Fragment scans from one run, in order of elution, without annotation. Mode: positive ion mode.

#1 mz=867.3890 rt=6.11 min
strong (>30%): 453.164
medium (5-30%): 209.113 395.287 425.234 437.193 438.193 454.172 454.330 455.170 475.789 612.847 651.830 784.932 829.998

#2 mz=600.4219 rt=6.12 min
strong (>30%): 582.402 583.406
medium (5-30%): 104.104 132.101 133.107 188.016 259.048 437.188 438.223 455.128 457.015 472.080 557.189 584.405

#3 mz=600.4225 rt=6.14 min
strong (>30%): 104.107 147.121 171.000 176.029 214.259 237.920 268.138 275.122 434.274 456.846 534.270 582.403 583.396 584.427

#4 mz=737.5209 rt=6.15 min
strong (>30%): 165.113 171.073 275.124 316.981 325.151 361.932 381.003 427.170 437.199 454.186 534.720 557.180 610.991 653.214

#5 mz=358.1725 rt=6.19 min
strong (>30%): 156.037 196.111 228.061 277.136 293.057
medium (5-30%): 105.072 116.028 133.103 147.034 191.017 191.041 210.053 220.058 298.138

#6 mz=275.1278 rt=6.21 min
strong (>30%): 95.086 98.974 124.991 131.000 156.035 158.998
medium (5-30%): 105.072 119.087 121.101 140.987 159.122 194.095 227.029 259.128

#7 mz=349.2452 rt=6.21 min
strong (>30%): 105.071 127.071 131.084 145.104 146.107 159.118 161.132 169.100 173.130 187.111 215.180 229.198 257.191 321.215

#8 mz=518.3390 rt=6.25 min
strong (>30%): 184.073 267.207 518.336
medium (5-30%): 76.013 123.054 149.129 164.152 184.099 216.983 243.233 271.148 330.144 401.185 461.208

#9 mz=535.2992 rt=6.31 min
strong (>30%): 104.105 535.292
medium (5-30%): 132.111 197.128 242.284 279.134 280.039 321.191 360.703 363.266 379.117 404.041 477.959 533.336

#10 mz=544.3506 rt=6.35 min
strong (>30%): 184.074
medium (5-30%): 104.107 159.012 177.129 185.077 186.081 201.009 267.045 335.158 424.271 472.441 478.852 479.011 528.360

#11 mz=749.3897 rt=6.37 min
strong (>30%): 156.111 168.083 171.024 258.102 338.123 354.216 377.167 389.280 496.330 511.304 565.997 590.979 606.980 696.722

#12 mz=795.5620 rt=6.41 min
strong (>30%): 117.094 217.118 225.222 369.063 407.183 413.274 429.226 464.780 514.779 547.261 588.243 595.045 621.213 672.295

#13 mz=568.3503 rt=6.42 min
strong (>30%): 104.106 184.075
medium (5-30%): 146.985 175.111 185.077 242.281 375.171 379.105 501.098 507.251 508.245 509.265 552.340 565.382

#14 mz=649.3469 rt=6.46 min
strong (>30%): 173.133 389.308
medium (5-30%): 132.092 134.106 187.161 263.146 265.109 343.107 389.177 414.270 483.676 486.846 488.512 531.072

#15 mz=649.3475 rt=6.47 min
strong (>30%): 155.013 389.305
medium (5-30%): 130.075 137.058 171.138 297.256 313.215 334.171 362.193 386.289 390.307 421.198 523.745 525.272

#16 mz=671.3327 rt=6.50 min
strong (>30%): 104.108 226.952 283.015 389.298 411.274 429.287 491.283 492.265 669.413
medium (5-30%): 135.053 203.184 284.019 457.816 470.250

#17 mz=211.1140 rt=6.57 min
strong (>30%): 95.102 98.984 129.072 185.078
medium (5-30%): 109.020 124.994 128.007 131.090 136.935 139.004 140.966 164.985 180.969 195.068

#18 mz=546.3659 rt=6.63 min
strong (>30%): 104.106 184.075 446.861 521.129
medium (5-30%): 130.137 133.100 249.141 269.218 271.132 280.209 306.213 421.014 462.221 485.242

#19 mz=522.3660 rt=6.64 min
strong (>30%): 104.108 184.074
medium (5-30%): 109.103 170.948 185.072 226.101 237.145 393.188 420.279 435.213 453.230 453.256 505.345 519.826

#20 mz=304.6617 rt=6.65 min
strong (>30%): 112.993 114.991 117.066 133.868 135.055 135.935 150.049 184.072 185.091 199.192 235.153 239.063 261.917 279.134

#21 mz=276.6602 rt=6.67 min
strong (>30%): 131.042 134.053 181.052 182.940 184.071 194.968 208.013 216.948 241.007 242.005 263.986 272.987 274.142 275.105

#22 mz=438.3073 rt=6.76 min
strong (>30%): 184.074 266.286 267.284 284.296
medium (5-30%): 98.988 145.074 170.083 183.058 234.205 270.176 307.046 316.269 435.238 436.327

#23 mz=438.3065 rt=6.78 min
strong (>30%): 155.010 184.075 266.284
medium (5-30%): 126.031 157.100 182.064 182.117 219.079 261.944 267.291 284.294 303.139 370.161 391.242

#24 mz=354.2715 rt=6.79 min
strong (>30%): 98.982 109.100 112.990 136.111 150.095 182.118 184.075 189.025 200.132 206.127 208.148 224.125 261.058 339.229

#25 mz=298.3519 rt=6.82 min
strong (>30%): 104.105 105.105 124.925 137.093 154.945 205.047 240.126 254.034 260.795 266.973 268.024 270.153 280.079 281.169

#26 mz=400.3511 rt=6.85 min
strong (>30%): 114.089 132.103 144.102 161.132 176.941 183.107 188.085 201.045 221.224 229.893 262.146 282.182 323.159 331.208

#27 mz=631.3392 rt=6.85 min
strong (>30%): 93.073 109.097 155.011 164.147 171.120 291.226 297.261 315.266 445.272 485.195
medium (5-30%): 98.986 317.067 333.658 406.292

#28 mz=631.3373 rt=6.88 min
strong (>30%): 137.093 155.013 177.131 247.197 286.983 297.251 315.272 316.270 365.161 389.301 389.338 390.206 470.271 505.684

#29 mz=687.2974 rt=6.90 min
strong (>30%): 121.106 216.866 221.152 263.117 351.212 408.309 419.176 421.233 464.300 507.217 509.213 525.230 526.232 684.437

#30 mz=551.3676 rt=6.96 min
strong (>30%): 174.111 551.359
medium (5-30%): 77.871 104.109 105.103 175.122 184.072 185.073 222.990 308.712 367.254 530.355 548.400 549.365

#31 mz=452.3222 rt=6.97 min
strong (>30%): 280.299 281.300 298.313
medium (5-30%): 124.118 127.148 142.025 155.008 164.104 179.108 211.118 280.942 289.236 293.213 299.273

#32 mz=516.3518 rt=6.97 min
strong (>30%): 104.106 146.984 457.268
medium (5-30%): 116.105 125.002 245.086 249.939 289.229 331.208 433.172 458.268 459.282 506.355 514.715

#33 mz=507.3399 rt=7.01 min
strong (>30%): 116.104 184.071 445.269 446.271 505.339
medium (5-30%): 104.108 105.115 130.118 167.016 258.985 393.303 407.806 460.163 504.365

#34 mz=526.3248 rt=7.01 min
strong (>30%): 119.086 123.043 123.081 155.008 184.075 237.117 292.151 341.305 342.310
medium (5-30%): 206.895 223.124 251.124 301.129 321.208

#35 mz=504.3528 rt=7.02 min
strong (>30%): 104.105 121.063 154.084 165.067 172.087 233.146 237.141 239.079 387.158 402.178 444.114 445.267 458.745 465.145

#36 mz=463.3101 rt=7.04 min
strong (>30%): 463.304
medium (5-30%): 121.115 138.095 155.066 196.081 201.113 207.101 214.012 257.092 289.104 297.105 335.183 448.308 461.345

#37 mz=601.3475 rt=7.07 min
strong (>30%): 319.221 320.189 341.303 342.306
medium (5-30%): 123.118 184.076 233.040 277.143 288.989 319.157 321.130 343.315 532.729 542.346

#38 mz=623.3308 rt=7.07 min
strong (>30%): 141.074 205.127 270.313 283.017 301.138 341.303 369.198 443.260 621.403
medium (5-30%): 176.994 361.217 444.253 470.327 475.274

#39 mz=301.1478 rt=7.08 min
strong (>30%): 117.066 123.085 127.045 133.102 136.931 145.012 192.954 198.104 214.026 214.915 226.053 229.161 280.186 284.161

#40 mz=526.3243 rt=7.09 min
strong (>30%): 184.074 341.304
medium (5-30%): 98.984 155.009 174.203 245.093 250.181 301.135 311.172 342.303 354.293 370.241 381.277 507.369

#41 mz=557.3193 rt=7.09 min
strong (>30%): 279.155 301.140
medium (5-30%): 123.045 141.091 195.021 277.144 277.208 280.163 281.170 284.111 289.162 302.142 364.238 515.326

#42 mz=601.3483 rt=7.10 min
strong (>30%): 111.116 173.026 207.132 211.880 221.119 301.142 302.150 321.162 334.233 341.302 342.315 359.203 417.326 497.194

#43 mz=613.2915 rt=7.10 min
strong (>30%): 335.129 336.132
medium (5-30%): 116.020 193.102 254.082 301.143 302.141 319.217 337.141 342.201 347.167 359.241 424.086 611.355

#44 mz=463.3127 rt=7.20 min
strong (>30%): 294.315
medium (5-30%): 155.012 295.318 312.326
weak (<5%): 136.935 158.082 337.166 377.192 392.294 445.237 448.320

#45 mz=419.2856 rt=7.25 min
strong (>30%): 120.076 127.037 131.083 142.071 153.055 156.084 195.001 225.168 236.198 259.998 293.138 349.278 363.220 417.298

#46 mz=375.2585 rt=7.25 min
strong (>30%): 48.959 136.109 137.093 143.086 153.077 160.118 166.035 204.933 213.035 233.113 243.174 261.148 321.247 373.214

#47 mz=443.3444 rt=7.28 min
strong (>30%): 64.026 79.952 111.051 121.064 136.925 140.142 236.127 254.115 265.184 313.200 331.241 332.238 387.197 441.295

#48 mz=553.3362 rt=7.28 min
strong (>30%): 98.976 144.018 184.076 264.105 286.306 286.349 302.214 445.235 463.251 464.245 466.532 481.260 504.280 551.354

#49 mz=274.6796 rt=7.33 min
strong (>30%): 104.107 112.991 136.930 184.073 192.956 195.096 210.963 228.976 258.039
medium (5-30%): 130.023 169.085 181.103 188.984 198.926

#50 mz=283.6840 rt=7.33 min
strong (>30%): 104.110 107.085 109.099 135.048 136.928 148.966 148.985 175.944 182.975 185.018 212.129 226.265 237.985 268.294

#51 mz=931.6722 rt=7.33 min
strong (>30%): 466.323 510.392 532.364
medium (5-30%): 448.322 455.201 467.336 504.333 528.474 532.274 533.372 552.305 562.398 572.258 750.993

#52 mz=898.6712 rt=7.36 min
strong (>30%): 532.373 533.382
medium (5-30%): 267.090 349.262 466.338 473.302 474.307 505.348 512.420 519.204 530.368 532.474 534.372 834.528

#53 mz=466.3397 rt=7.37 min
strong (>30%): 294.316
medium (5-30%): 95.016 98.982 128.855 155.012 163.068 222.117 283.805 295.322 312.328 320.032 392.295 463.306 464.302

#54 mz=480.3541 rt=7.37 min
strong (>30%): 98.992 104.108 123.083 153.055 291.141 308.329 309.135 309.339 326.341 363.178 447.168 478.315
medium (5-30%): 166.068 367.187

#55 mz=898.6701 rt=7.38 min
strong (>30%): 532.374
medium (5-30%): 104.107 265.145 364.169 411.455 447.278 512.350 520.510 532.481 533.381 534.386 580.611 597.245 617.349

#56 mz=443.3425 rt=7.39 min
strong (>30%): 109.099 124.118 133.105 150.056 165.118 181.031 184.980 219.175 227.002 270.126 320.335 349.146 370.904 372.250

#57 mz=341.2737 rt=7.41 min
strong (>30%): 104.108 120.085 125.096 147.118 162.961 167.088 184.074 189.159 194.904 207.118 221.145 224.917 296.045 302.861

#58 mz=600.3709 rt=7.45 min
strong (>30%): 104.104 473.300 474.305 532.371 533.373
medium (5-30%): 217.197 301.118 326.387 452.267 475.312 495.279 497.310 509.240 529.377

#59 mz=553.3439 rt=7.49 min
strong (>30%): 121.105 164.117 171.115 172.127 191.144 209.114 212.150 223.146 225.112 233.113 347.205 550.325 551.357 553.339

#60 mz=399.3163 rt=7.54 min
strong (>30%): 98.988 115.076 123.081 124.010 133.071 147.113 156.990 165.127 185.081 231.072 239.122 244.109 256.123 311.303

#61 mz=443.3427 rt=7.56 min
strong (>30%): 95.083 105.069 145.105 147.094 162.951 179.031 191.989 243.208 267.087 327.207 328.220 339.244 382.858 404.201

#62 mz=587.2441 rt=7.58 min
strong (>30%): 155.113 173.089 183.117 263.194 287.688 361.273 374.308 384.055 396.245 459.197 462.128 527.206 583.888 584.905

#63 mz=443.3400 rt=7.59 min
strong (>30%): 443.336
medium (5-30%): 175.040 193.119 203.102 222.108 226.146 233.018 250.031 255.124 276.272 277.139 307.193 387.225 441.233

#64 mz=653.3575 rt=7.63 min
strong (>30%): 59.928 128.110 139.008 158.972 253.134 272.139 376.323 410.221 479.224 532.348 575.314 635.321 651.240 653.352

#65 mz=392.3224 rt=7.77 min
strong (>30%): 262.176 263.181
medium (5-30%): 121.104 123.044 150.024 150.952 185.013 196.081 206.157 221.175 223.103 276.192 319.235 333.243

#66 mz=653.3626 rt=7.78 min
strong (>30%): 111.047 113.099 226.955 238.160 267.125 309.146 323.180 375.309 423.250 441.839 471.248 515.289 575.305 639.426

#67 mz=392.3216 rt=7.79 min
strong (>30%): 203.102 262.178
medium (5-30%): 122.109 123.090 139.074 142.111 149.030 192.961 207.141 240.157 263.181 305.169 309.191 345.267

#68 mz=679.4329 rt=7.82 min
strong (>30%): 169.093 277.209 303.194 308.051 330.177 357.907 392.301 449.208 487.412 595.374 612.355 677.335 677.423 677.484

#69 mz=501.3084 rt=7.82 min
strong (>30%): 107.085 140.845 149.058 161.095 189.167 235.147 298.994 308.977 320.121 389.232 433.275 443.217 457.262 499.379

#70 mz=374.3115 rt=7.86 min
strong (>30%): 107.086 179.142
medium (5-30%): 130.962 147.121 155.009 160.012 174.885 180.146 181.095 199.111 211.119 287.347 321.233 341.281

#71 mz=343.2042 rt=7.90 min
strong (>30%): 97.000 116.026 116.971 133.103 145.032 189.082 194.873 219.072 227.107 229.075 237.092 259.080 279.134 327.844

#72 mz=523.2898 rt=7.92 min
strong (>30%): 104.106 134.979 164.083 197.072 200.146 209.014 217.074 341.314 429.290 430.302 460.285 505.258 521.328 523.283

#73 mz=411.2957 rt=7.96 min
strong (>30%): 113.000
medium (5-30%): 114.062 115.003 116.922 124.123 131.008 139.060 147.113 161.097 167.072 169.026 185.086 328.213 329.216

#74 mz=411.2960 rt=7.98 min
strong (>30%): 94.992 113.000 141.053 141.076 153.013 163.144 169.028 201.076 262.146 286.154 308.149 327.217 377.248 409.256

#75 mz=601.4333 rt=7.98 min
strong (>30%): 117.088 123.118 136.907 137.112 157.101 175.136 186.122 233.174 244.171 279.080 291.160 429.217 505.337 599.345

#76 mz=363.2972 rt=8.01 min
strong (>30%): 109.066 117.073 119.087 123.079 137.133 138.130 169.014 176.988 179.142 194.060 203.093 251.036 313.211 347.207

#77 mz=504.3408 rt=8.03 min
strong (>30%): 162.976 208.132 219.001 236.126 254.138 325.231 332.178 388.282 392.203 393.342 444.308 501.374 502.311 502.370

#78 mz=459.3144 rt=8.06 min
strong (>30%): 457.342 459.308
medium (5-30%): 123.085 141.169 171.031 173.097 205.007 279.067 335.226 340.696 375.244 403.269 403.318 413.270

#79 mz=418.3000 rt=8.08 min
strong (>30%): 125.062 153.055 306.166 418.296
medium (5-30%): 98.984 107.055 135.115 156.084 171.066 219.105 222.115 307.176 323.109 349.208

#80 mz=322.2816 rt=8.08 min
strong (>30%): 95.089 105.002 105.071 107.086 119.017 119.091 121.065 151.053 165.022 189.091 210.058 213.061 223.068 223.091

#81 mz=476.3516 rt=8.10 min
strong (>30%): 343.193 344.195 361.205
medium (5-30%): 121.104 173.024 191.178 235.169 305.244 310.277 345.200 375.281 473.328 473.346 473.398

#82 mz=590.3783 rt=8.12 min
strong (>30%): 108.089 229.154 246.156 253.109 274.745 278.139 279.160 281.126 281.166 335.215 530.334 534.339 588.365 590.372

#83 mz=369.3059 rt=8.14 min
strong (>30%): 132.990 137.053 145.104 157.102 183.090 201.076 218.142 224.986 232.123 233.085 290.900 293.094 327.171 327.223

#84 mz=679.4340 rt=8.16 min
strong (>30%): 117.093 167.108 257.003 325.201 349.216 375.223 376.312 379.280 421.254 465.262 489.235 503.306 617.389 676.399

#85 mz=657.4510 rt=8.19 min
strong (>30%): 267.125 323.186 433.180
medium (5-30%): 157.103 268.126 279.109 324.185 339.289 344.196 349.202 375.228 415.172 471.238 528.312

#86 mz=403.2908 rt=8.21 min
strong (>30%): 126.063 149.085 202.164 269.230 283.195 297.210 317.225 327.224 329.255 355.251 373.264 385.273 386.270 386.398

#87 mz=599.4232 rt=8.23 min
strong (>30%): 185.145 223.091 254.097 266.270 270.191 274.143 286.329 292.151 377.247 403.292 465.348 513.203 527.211 597.405

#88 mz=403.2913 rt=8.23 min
strong (>30%): 109.063 120.083 128.076 150.097 153.062 184.072 240.184 263.113 300.232 301.135 318.236 345.212 363.287 386.272

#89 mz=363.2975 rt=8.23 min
strong (>30%): 123.080 179.143
medium (5-30%): 109.063 109.101 133.099 137.097 138.144 167.000 180.148 181.151 193.160 275.203 307.228 332.263

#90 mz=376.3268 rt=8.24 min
strong (>30%): 98.984 123.083 149.017 155.013 189.016 237.097 248.099 249.081 253.061 261.106 266.904 321.129 365.141 376.323

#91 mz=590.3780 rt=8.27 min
strong (>30%): 107.050 194.115 223.099 256.081 275.164 277.175 280.154 289.185 307.160 335.211 530.343 530.372 587.396 588.349

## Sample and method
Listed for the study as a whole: Acropora, Porites
Acquired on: maXis
Preparation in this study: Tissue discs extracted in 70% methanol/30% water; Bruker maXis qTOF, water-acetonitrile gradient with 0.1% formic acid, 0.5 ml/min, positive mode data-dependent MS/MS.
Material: coral or algae tissue disc
Setting: Vostok island
Method: maXis qTOF positive mode
Transect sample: A
Extract: 70% methanol
Data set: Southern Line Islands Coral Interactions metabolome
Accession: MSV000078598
